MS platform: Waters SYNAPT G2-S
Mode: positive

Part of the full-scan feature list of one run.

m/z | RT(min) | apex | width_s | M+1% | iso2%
172.128 | 14.03 | 2.3e2 | 15 | - | -
180.108 | 14.06 | 4.6e2 | 19 | - | -
787.617 | 14.06 | 3.5e2 | 45 | - | -
196.151 | 14.06 | 3.1e2 | 37 | - | -
204.134 | 14.06 | 3.0e2 | 32 | - | -
199.177 | 14.06 | 2.6e2 | 21 | - | -
247.129 | 14.06 | 2.5e2 | 11 | - | -
396.217 | 14.06 | 2.4e2 | 24 | - | -
228.120 | 14.06 | 2.4e2 | 21 | - | -
495.452 | 14.06 | 2.1e2 | 9 | - | -
350.257 | 14.10 | 3.5e2 | 25 | - | -
283.263 | 14.10 | 3.1e2 | 25 | - | -
169.104 | 14.10 | 2.9e2 | 31 | - | -
133.070 | 14.10 | 2.6e2 | 18 | - | -
698.616 | 14.15 | 4.1e2 | 34 | - | -
182.130 | 14.15 | 3.9e2 | 36 | - | -
745.630 | 14.15 | 3.6e2 | 42 | - | -
735.544 | 14.15 | 3.3e2 | 28 | - | -
721.530 | 14.15 | 3.1e2 | 37 | - | -
281.052 | 14.15 | 3.1e2 | 44 | - | -
993.831 | 14.15 | 2.6e2 | 13 | - | -
748.588 | 14.19 | 4.1e2 | 27 | 66 | -
658.492 | 14.19 | 4.0e2 | 17 | - | -
747.595 | 14.19 | 3.9e2 | 17 | - | -
203.125 | 14.19 | 3.5e2 | 52 | - | -
846.687 | 14.19 | 3.3e2 | 13 | - | -
592.143 | 14.19 | 3.2e2 | 28 | - | -
817.580 | 14.19 | 2.6e2 | 13 | - | -
577.223 | 14.22 | 4.4e2 | 23 | - | -
689.556 | 14.22 | 3.4e2 | 18 | - | -
625.486 | 14.22 | 3.2e2 | 19 | - | -
411.317 | 14.22 | 3.0e2 | 17 | - | -
371.108 | 14.22 | 2.5e2 | 7 | - | -
122.090 | 14.22 | 2.4e2 | 26 | - | -
745.569 | 14.25 | 4.4e2 | 22 | - | -
227.101 | 14.25 | 3.4e2 | 31 | - | -
459.289 | 14.25 | 3.2e2 | 17 | - | -
1019.267 | 14.25 | 3.1e2 | 18 | - | -
734.593 | 14.25 | 2.4e2 | 14 | - | -
485.318 | 14.29 | 4.1e2 | 25 | - | -
905.752 | 14.29 | 3.7e2 | 26 | - | -
301.144 | 14.29 | 2.5e2 | 22 | - | -
485.313 | 14.31 | 4.6e2 | 29 | - | -
451.182 | 14.31 | 3.9e2 | 31 | - | -
281.100 | 14.31 | 3.7e2 | 12 | - | -
215.100 | 14.31 | 3.3e2 | 15 | - | -
977.845 | 14.31 | 3.2e2 | 43 | - | -
177.097 | 14.31 | 2.9e2 | 23 | - | -
429.306 | 14.36 | 4.2e2 | 32 | - | -
341.248 | 14.36 | 4.2e2 | 24 | - | -
707.515 | 14.36 | 4.1e2 | 12 | - | -
591.347 | 14.36 | 3.2e2 | 14 | - | -
146.992 | 14.36 | 3.1e2 | 23 | - | -
685.228 | 14.36 | 2.9e2 | 20 | - | -
664.542 | 14.36 | 2.7e2 | 13 | - | -
627.243 | 14.40 | 4.4e2 | 16 | - | -
684.597 | 14.40 | 4.2e2 | 11 | - | -
600.462 | 14.40 | 3.7e2 | 13 | - | -
663.472 | 14.40 | 3.6e2 | 14 | - | -
526.411 | 14.40 | 3.4e2 | 31 | - | -
453.221 | 14.40 | 2.0e2 | 16 | - | -
703.515 | 14.43 | 4.8e2 | 20 | - | -
174.933 | 14.43 | 4.6e2 | 13 | - | -
232.809 | 14.43 | 4.5e2 | 11 | - | -
150.972 | 14.43 | 4.3e2 | 14 | - | -
471.299 | 14.43 | 3.6e2 | 18 | - | -
195.121 | 14.43 | 3.5e2 | 18 | - | -
268.849 | 14.43 | 3.2e2 | 12 | - | -
677.463 | 14.43 | 3.1e2 | 18 | - | -
487.207 | 14.43 | 2.8e2 | 18 | - | -
226.950 | 14.45 | 4.6e2 | 16 | - | -
775.614 | 14.45 | 4.2e2 | 22 | - | -
614.471 | 14.45 | 4.2e2 | 14 | - | -
273.167 | 14.45 | 3.8e2 | 9 | - | -
1020.269 | 14.45 | 3.6e2 | 25 | - | -
577.220 | 14.45 | 3.2e2 | 18 | - | -
577.471 | 14.45 | 3.0e2 | 19 | - | -
735.562 | 14.45 | 2.2e2 | 9 | - | -
187.094 | 14.47 | 4.1e2 | 11 | - | -
250.175 | 14.47 | 3.4e2 | 18 | - | -
317.050 | 14.47 | 2.7e2 | 25 | - | -
176.113 | 14.48 | 3.4e2 | 21 | - | -
150.085 | 14.48 | 2.9e2 | 16 | - | -
178.130 | 14.48 | 2.9e2 | 19 | - | -
261.130 | 14.58 | 4.0e2 | 16 | - | -
128.951 | 14.60 | 4.8e2 | 6 | - | -
70.984 | 14.60 | 4.7e2 | 8 | - | -
215.886 | 14.60 | 4.6e2 | 9 | - | -
125.966 | 14.60 | 4.6e2 | 15 | - | -
104.948 | 14.60 | 4.5e2 | 13 | - | -
365.213 | 14.60 | 3.6e2 | 13 | - | -
145.974 | 14.60 | 2.9e2 | 16 | - | -
88.996 | 14.64 | 4.6e2 | 13 | - | -
519.195 | 14.64 | 4.6e2 | 9 | - | -
140.956 | 14.64 | 4.6e2 | 18 | - | -
98.980 | 14.64 | 3.4e2 | 11 | - | -
96.930 | 14.67 | 3.9e2 | 9 | - | -
89.499 | 14.70 | 2.3e2 | 12 | - | -
265.858 | 14.84 | 1.9e2 | 12 | - | -
279.846 | 14.89 | 4.3e2 | 11 | - | -
